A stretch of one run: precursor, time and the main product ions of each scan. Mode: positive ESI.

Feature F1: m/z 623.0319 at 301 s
mz,Relative (%)
269.9243,4
287.9363,4
289.9321,5
290.9145,4
291.9282,4
329.9482,4
331.9438,11
351.9514,7
393.9639,20
413.9703,12
415.9672,12
455.9839,17
457.9788,6
475.9894,20
477.9852,34
478.9843,4
540.0038,84
541.0056,10
558.0153,29
623.0317,100

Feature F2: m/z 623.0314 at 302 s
mz,Relative (%)
269.9235,4
287.9348,4
289.9307,7
290.9168,4
291.9282,4
329.9498,4
331.9439,12
333.9409,4
351.9506,8
353.9468,5
373.9579,5
393.9643,23
395.9605,4
413.9715,14
415.9661,13
455.9833,18
457.9780,5
475.9902,21
477.9858,36
478.9869,4
540.0046,94
541.0073,11
558.0150,31
623.0317,100

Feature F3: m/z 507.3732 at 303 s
mz,Relative (%)
133.0754,1
335.2551,1
336.2521,2
337.1498,1
365.2082,1
436.2876,1
507.3741,100

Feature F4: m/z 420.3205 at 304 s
mz,Relative (%)
308.1882,1
334.2063,1
348.2238,5
349.2322,14
350.2339,6
351.2371,1
420.3205,100

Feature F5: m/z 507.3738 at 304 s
mz,Relative (%)
293.2003,1
365.2104,2
376.2953,1
507.3740,100

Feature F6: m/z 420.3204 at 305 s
mz,Relative (%)
308.1914,2
309.1924,1
334.2072,1
348.2231,4
349.2318,17
350.2394,4
381.2304,1
420.3207,100

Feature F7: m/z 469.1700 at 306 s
mz,Relative (%)
217.0723,5
219.0866,4
250.0547,100
251.0568,23
252.0517,5
343.1266,4
344.1313,2
359.1432,2
377.1175,11
378.1175,4
392.1267,14
393.1271,6
435.1845,3
469.1661,11

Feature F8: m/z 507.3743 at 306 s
mz,Relative (%)
365.2082,2
407.2496,1
435.2733,1
436.2855,1
468.2812,1
507.3745,100

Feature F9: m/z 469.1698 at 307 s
mz,Relative (%)
217.0700,4
250.0542,100
251.0578,18
252.0509,5
343.1238,3
359.1479,3
377.1170,12
378.1225,3
392.1262,22
393.1295,8
435.1757,3
469.1665,10

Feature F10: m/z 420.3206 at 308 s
mz,Relative (%)
308.1913,2
309.1961,1
334.2063,1
348.2236,4
349.2323,16
350.2340,4
351.2402,1
381.2267,1
420.3197,100

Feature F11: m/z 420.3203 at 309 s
mz,Relative (%)
90.9460,1
278.1395,1
308.1902,3
309.1905,1
334.2046,1
335.2148,1
348.2240,4
349.2308,18
350.2337,5
351.2423,1
381.2222,1
420.3208,100

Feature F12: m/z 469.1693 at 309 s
mz,Relative (%)
217.0711,9
250.0543,100
251.0580,18
252.0547,6
343.1267,5
359.1446,2
377.1168,12
378.1182,3
392.1271,14
393.1300,4
435.1783,3
436.1894,4
466.8165,2
469.1707,9

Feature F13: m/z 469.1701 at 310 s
mz,Relative (%)
217.0732,3
219.0877,3
250.0542,100
251.0577,16
252.0515,4
267.0888,3
343.1221,4
377.1156,5
378.1192,3
392.1273,15
393.1303,6
394.1178,2
466.3116,4
469.1673,7

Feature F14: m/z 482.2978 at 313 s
mz,Relative (%)
364.3136,100
365.3171,25
366.3170,3
400.2905,14
401.2990,5
402.2910,3
446.3192,12
447.3223,3
482.3010,3

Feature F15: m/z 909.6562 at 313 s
mz,Relative (%)
907.2861,4
909.6520,100

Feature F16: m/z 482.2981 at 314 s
mz,Relative (%)
364.3124,100
365.3180,27
400.2906,6
402.2889,2
446.3196,16
447.3203,6

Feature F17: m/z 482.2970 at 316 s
mz,Relative (%)
119.0557,3
364.3144,100
365.3172,20
366.3223,6
446.3204,16
447.3227,6

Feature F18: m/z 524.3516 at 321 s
mz,Relative (%)
116.0245,6
179.9765,5
264.0925,15
265.0999,7
290.1122,8
372.1873,4
463.2938,6
522.5911,10
524.3531,100

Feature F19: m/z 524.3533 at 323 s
mz,Relative (%)
80.9157,4
123.0158,3
264.0918,13
265.1008,11
266.0998,4
276.0959,4
290.1131,8
486.3923,4
522.3181,4
522.5995,9
524.3537,100

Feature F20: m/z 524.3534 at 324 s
mz,Relative (%)
264.0922,6
265.0999,14
276.0943,4
290.1085,6
450.2785,2
522.5958,3
524.3531,100

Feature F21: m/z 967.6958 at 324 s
mz,Relative (%)
967.6946,100

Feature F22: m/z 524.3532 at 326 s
mz,Relative (%)
109.0729,2
197.0603,2
264.0913,9
265.0975,9
266.0977,2
276.0939,4
290.1054,5
297.0921,2
318.1431,2
387.2197,3
524.3527,100

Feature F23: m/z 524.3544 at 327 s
mz,Relative (%)
123.0931,2
164.9027,2
187.0949,2
264.0886,9
265.0965,10
266.1037,3
267.0904,2
276.0929,4
278.1104,2
290.1119,8
291.1192,2
305.1346,2
318.1440,2
319.1498,3
332.1579,2
388.2210,2
522.5952,4
524.3549,100

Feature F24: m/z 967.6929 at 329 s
mz,Relative (%)
967.6941,100

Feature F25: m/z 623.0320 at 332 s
mz,Relative (%)
269.9244,4
289.9313,5
331.9450,11
351.9509,7
353.9476,4
393.9642,20
413.9703,12
415.9673,11
455.9827,16
457.9795,5
475.9904,17
477.9855,34
478.9857,4
540.0042,85
541.0077,10
558.0153,26
623.0322,100

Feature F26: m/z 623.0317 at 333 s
mz,Relative (%)
125.9656,4
287.9356,3
289.9301,6
290.9158,3
331.9435,11
333.9401,4
351.9515,8
353.9481,5
373.9568,4
393.9641,21
395.9591,4
413.9708,13
415.9671,12
455.9827,18
457.9786,5
475.9899,20
477.9857,34
478.9841,4
540.0043,89
541.0056,11
558.0148,29
623.0316,100

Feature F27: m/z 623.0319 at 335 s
mz,Relative (%)
125.9658,4
289.9309,6
290.9164,4
291.9258,4
331.9442,10
333.9413,4
351.9518,8
353.9474,4
393.9639,22
395.9602,4
413.9708,13
415.9670,12
455.9827,17
457.9783,6
475.9894,19
477.9862,34
478.9841,4
540.0043,88
541.0052,10
558.0148,28
623.0314,100

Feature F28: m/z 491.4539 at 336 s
mz,Relative (%)
90.9442,6
210.1676,100
211.1717,18
227.1954,23
489.3001,6

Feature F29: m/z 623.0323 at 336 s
mz,Relative (%)
269.9243,4
289.9318,6
290.9148,4
331.9448,11
351.9511,6
353.9466,5
373.9574,4
393.9642,20
395.9618,4
413.9709,12
415.9667,12
455.9836,16
457.9783,5
475.9896,18
477.9854,30
540.0043,83
541.0070,12
558.0158,27
623.0317,100

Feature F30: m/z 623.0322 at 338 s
mz,Relative (%)
269.9232,4
289.9325,6
290.9156,4
331.9446,10
351.9519,9
393.9641,21
395.9609,4
413.9713,12
415.9672,11
455.9830,17
457.9807,6
475.9904,20
477.9858,34
478.9842,4
540.0041,88
541.0054,10
558.0148,30
623.0319,100

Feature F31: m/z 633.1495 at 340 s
mz,Relative (%)
223.0452,12
224.0508,4
225.0459,7
270.9652,3
281.0388,3
282.0394,3
283.0339,3
284.9993,4
286.9967,7
299.0529,9
300.0515,5
301.0491,5
341.0051,2
355.0607,7
356.0607,7
357.0594,21
358.0594,7
361.0199,3
371.0894,5
372.0890,3
373.0899,5
431.0764,3
633.1496,100

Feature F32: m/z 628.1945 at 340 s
mz,Relative (%)
73.0131,5
82.9134,3
149.0201,7
167.0347,13
181.0661,5
207.0149,3
223.0484,49
224.0470,11
225.0258,20
266.9875,9
281.0373,15
284.9987,36
285.9979,15
286.9975,6
297.0723,9
299.0503,49
300.0485,11
301.0530,9
303.0086,4
341.0090,12
342.0065,4
355.0613,100
356.0624,36
357.0582,19
359.0182,21
360.0173,7
361.0221,8
371.0941,23
372.0999,8
373.0836,5
429.0826,11
430.0822,3
445.1130,6
543.0150,4
625.0370,12
625.2939,3

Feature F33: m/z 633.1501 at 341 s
mz,Relative (%)
123.0142,2
167.0357,2
193.0663,2
209.0586,2
223.0484,10
223.0812,2
224.0488,5
225.0379,4
226.0281,2
227.0258,6
266.9852,2
281.0383,2
283.0334,5
284.9976,6
286.0022,5
286.9948,7
299.0496,6
301.0489,5
343.0097,3
355.0627,11
356.0606,5
357.0597,20
358.0616,5
359.0231,4
359.0512,4
361.0182,4
373.0919,3
374.0938,2
431.0851,3
633.1494,100

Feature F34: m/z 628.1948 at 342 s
mz,Relative (%)
73.0132,11
91.0252,4
149.0206,8
167.0347,11
207.0149,3
223.0473,52
224.0514,9
225.0261,20
226.0276,4
266.9841,10
281.0380,16
282.0435,5
284.9989,52
285.9981,17
286.9962,5
297.0724,8
299.0507,45
300.0500,12
301.0526,3
303.0101,5
341.0098,11
343.0065,3
355.0617,100
356.0614,35
357.0609,20
358.0583,4
359.0191,33
360.0254,8
361.0148,5
371.0928,22
372.0990,5
373.0755,7
429.0867,12
430.0768,3
625.0339,16
626.0355,4

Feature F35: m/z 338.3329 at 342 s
mz,Relative (%)
64.9427,5
102.0629,7
123.0538,6
172.0649,7
209.0601,5
256.2491,100
257.2498,11
336.1733,5
336.2557,7
338.3329,23

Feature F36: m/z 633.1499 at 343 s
mz,Relative (%)
123.0124,2
167.0352,3
223.0468,8
224.0482,4
225.0292,4
226.0310,2
266.9858,2
282.0407,2
283.0329,3
284.9963,7
285.9970,4
286.9972,4
299.0494,6
300.0479,4
301.0477,5
355.0613,3
356.0644,5
357.0588,19
358.0655,3
360.0228,2
361.0199,4
373.0869,2
633.1495,100

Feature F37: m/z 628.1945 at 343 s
mz,Relative (%)
73.0127,8
149.0204,9
167.0339,13
207.0152,7
223.0472,65
224.0492,12
225.0265,42
226.0292,10
266.9848,15
267.9869,4
281.0411,20
284.9956,53
285.9983,8
286.9912,6
297.0714,10
298.0716,7
299.0510,76
300.0518,9
301.0507,9
304.0081,4
355.0612,100
356.0624,37
357.0600,24
358.0583,9
359.0207,33
360.0204,17
361.0255,4
371.0957,29
372.0919,5
373.0730,19
429.0855,12
430.0888,4
625.0390,22
626.0419,9
626.3623,4

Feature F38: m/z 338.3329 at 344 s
mz,Relative (%)
83.0530,3
97.0682,6
102.0626,3
107.0583,3
109.0717,3
134.0725,7
256.2497,100
257.2516,10
267.1830,3
336.2571,3
338.3305,20

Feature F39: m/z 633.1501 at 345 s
mz,Relative (%)
219.1575,5
223.0499,5
284.9962,7
286.9917,7
300.0486,4
343.0084,4
356.0647,5
357.0611,15
360.0279,5
373.0962,7
631.4667,7
633.1507,100

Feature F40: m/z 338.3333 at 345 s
mz,Relative (%)
71.0516,8
88.0459,13
93.0393,8
100.0469,7
134.0719,94
135.0759,8
256.2505,100
257.2525,43
266.1783,12
267.1819,17
282.2145,8
338.3320,25

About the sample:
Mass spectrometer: impact HD
Study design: Crude extracts of field-collected -cultured Moorena bouillonii and related Lyngbya cyanobacteria from many tropical sites were profiled by LC-MS/MS for molecular networking. Samples include QC and analysis blanks; sites include shrimp-associated and non-associated collections.
Run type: pooled QC
Data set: Moorena bouillonii extracts
